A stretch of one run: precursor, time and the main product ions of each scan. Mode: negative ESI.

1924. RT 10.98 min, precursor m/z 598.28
ms2 <- data.frame(mz_array = c(533.35, 534.35, 535.35, 533.33, 536.35, 305.98),
  intensity_array = c(999, 510, 164, 64, 60, 56))

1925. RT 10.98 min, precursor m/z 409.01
ms2 <- data.frame(mz_array = c(390.26, 389.25, 409.31, 409.37),
  intensity_array = c(999, 784, 557, 480))

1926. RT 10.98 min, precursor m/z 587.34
ms2 <- data.frame(mz_array = c(533.35, 534.36, 112.99, 256.24, 255.24, 535.36, 280.23),
  intensity_array = c(999, 940, 249, 236, 207, 181, 156))

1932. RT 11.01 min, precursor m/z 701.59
ms2 <- data.frame(mz_array = c(641.57, 642.57, 643.57, 312.29, 654.61, 655.60, 701.54, 126.91, 642.63, 644.58),
  intensity_array = c(999, 507, 138, 76, 60, 40, 35, 24, 24, 23))

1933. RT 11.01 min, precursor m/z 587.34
ms2 <- data.frame(mz_array = c(533.35, 112.99, 534.35, 255.23),
  intensity_array = c(999, 379, 166, 155))

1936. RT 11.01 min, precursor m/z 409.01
ms2 <- data.frame(mz_array = c(389.25, 407.27, 391.26),
  intensity_array = c(999, 265, 237))

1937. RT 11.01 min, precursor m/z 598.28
ms2 <- data.frame(mz_array = c(533.35, 534.35, 535.35, 126.91, 282.98, 536.36),
  intensity_array = c(999, 381, 280, 130, 110, 65))

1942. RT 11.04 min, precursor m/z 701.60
ms2 <- data.frame(mz_array = c(641.57, 642.58, 312.29, 643.57, 654.60, 655.61, 126.91, 413.72, 641.64, 641.51, 701.52),
  intensity_array = c(999, 470, 213, 77, 54, 44, 43, 42, 30, 25, 23))

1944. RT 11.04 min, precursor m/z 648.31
ms2 <- data.frame(mz_array = c(558.49, 112.98),
  intensity_array = c(999, 845))

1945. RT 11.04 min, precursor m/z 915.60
ms2 <- data.frame(mz_array = c(255.23, 915.59, 126.90, 106.91, 314.09),
  intensity_array = c(999, 588, 460, 168, 168))

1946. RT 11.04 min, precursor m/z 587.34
ms2 <- data.frame(mz_array = c(533.35, 255.23, 534.36, 472.31, 535.35),
  intensity_array = c(999, 294, 181, 175, 131))

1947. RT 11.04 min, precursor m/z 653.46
ms2 <- data.frame(mz_array = c(145.03, 312.29, 352.29, 118.99, 313.29, 162.98, 195.09),
  intensity_array = c(999, 900, 859, 844, 844, 549, 535))

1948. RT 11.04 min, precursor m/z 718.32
ms2 <- data.frame(mz_array = c(312.29, 313.30, 578.27, 314.30, 716.59, 534.28, 718.59, 514.28, 681.63, 598.28, 172.90),
  intensity_array = c(999, 299, 46, 34, 25, 16, 15, 15, 14, 13, 11))

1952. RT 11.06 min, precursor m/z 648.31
ms2 <- data.frame(mz_array = c(100.00),
  intensity_array = c(999))

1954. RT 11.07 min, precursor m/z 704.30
ms2 <- data.frame(mz_array = c(642.58, 312.29, 643.58, 644.57, 641.58, 313.29, 409.01, 558.40, 302.00, 578.27),
  intensity_array = c(999, 709, 425, 235, 186, 104, 76, 65, 58, 58))

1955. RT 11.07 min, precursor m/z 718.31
ms2 <- data.frame(mz_array = c(312.29, 313.30, 716.60, 578.27, 681.63, 680.62, 718.59, 718.61, 314.30, 598.28),
  intensity_array = c(999, 185, 26, 20, 19, 18, 15, 11, 11, 11))

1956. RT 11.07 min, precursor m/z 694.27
ms2 <- data.frame(mz_array = c(126.90, 329.29, 172.84, 216.83, 255.23, 692.40),
  intensity_array = c(999, 712, 537, 524, 512, 487))

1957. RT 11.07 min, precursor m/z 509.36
ms2 <- data.frame(mz_array = c(509.26, 363.19, 381.18, 178.07),
  intensity_array = c(999, 859, 779, 739))

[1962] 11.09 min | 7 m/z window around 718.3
ms2 <- data.frame(mz_array = c(312.29, 313.30, 718.32, 423.03, 716.60, 717.60, 719.32, 578.27, 598.28, 718.60, 314.29, 424.03, 314.30),
  intensity_array = c(999, 207, 117, 65, 48, 30, 30, 24, 24, 24, 14, 11, 10))

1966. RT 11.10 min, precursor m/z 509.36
ms2 <- data.frame(mz_array = c(363.19, 151.11, 509.26, 150.05, 433.26),
  intensity_array = c(999, 801, 752, 555, 542))

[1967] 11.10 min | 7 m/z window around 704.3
ms2 <- data.frame(mz_array = c(641.58, 642.58, 704.30, 312.29, 702.60, 409.01, 701.60, 643.58, 705.31, 705.30, 644.57, 703.59, 313.30, 300.26, 705.58, 227.20, 880.40, 706.59),
  intensity_array = c(999, 799, 367, 337, 265, 241, 221, 199, 124, 114, 107, 104, 93, 70, 70, 63, 60, 59))

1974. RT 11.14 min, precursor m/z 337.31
ms2 <- data.frame(mz_array = c(337.31, 191.26),
  intensity_array = c(999, 150))

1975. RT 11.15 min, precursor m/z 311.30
ms2 <- data.frame(mz_array = c(311.30, 264.27),
  intensity_array = c(999, 714))

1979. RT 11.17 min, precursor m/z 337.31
ms2 <- data.frame(mz_array = c(337.31, 337.21),
  intensity_array = c(999, 74))

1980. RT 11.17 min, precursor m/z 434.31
ms2 <- data.frame(mz_array = c(312.29, 337.31, 338.31),
  intensity_array = c(999, 927, 494))

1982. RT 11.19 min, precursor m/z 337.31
ms2 <- data.frame(mz_array = c(337.31),
  intensity_array = c(999))

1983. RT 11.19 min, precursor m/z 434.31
ms2 <- data.frame(mz_array = c(337.31, 312.29),
  intensity_array = c(999, 531))

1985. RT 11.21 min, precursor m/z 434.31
ms2 <- data.frame(mz_array = c(337.31, 312.30, 139.02),
  intensity_array = c(999, 618, 565))

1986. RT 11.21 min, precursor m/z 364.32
ms2 <- data.frame(mz_array = c(305.20, 364.32, 219.09, 289.17, 306.20),
  intensity_array = c(999, 967, 313, 302, 205))

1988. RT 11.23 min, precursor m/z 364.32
ms2 <- data.frame(mz_array = c(305.20, 364.32, 219.08, 289.16),
  intensity_array = c(999, 981, 351, 173))

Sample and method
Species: Asparagopsis taxiformis
Instrument: Bruker timsTOF
Preparation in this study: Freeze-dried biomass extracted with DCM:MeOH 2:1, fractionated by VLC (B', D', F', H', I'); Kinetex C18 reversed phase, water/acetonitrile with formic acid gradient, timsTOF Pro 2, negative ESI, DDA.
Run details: time: Winter; sampling year: 2023; material: gametophyte thalli; month: 2; fractiontype: F'
Dataset: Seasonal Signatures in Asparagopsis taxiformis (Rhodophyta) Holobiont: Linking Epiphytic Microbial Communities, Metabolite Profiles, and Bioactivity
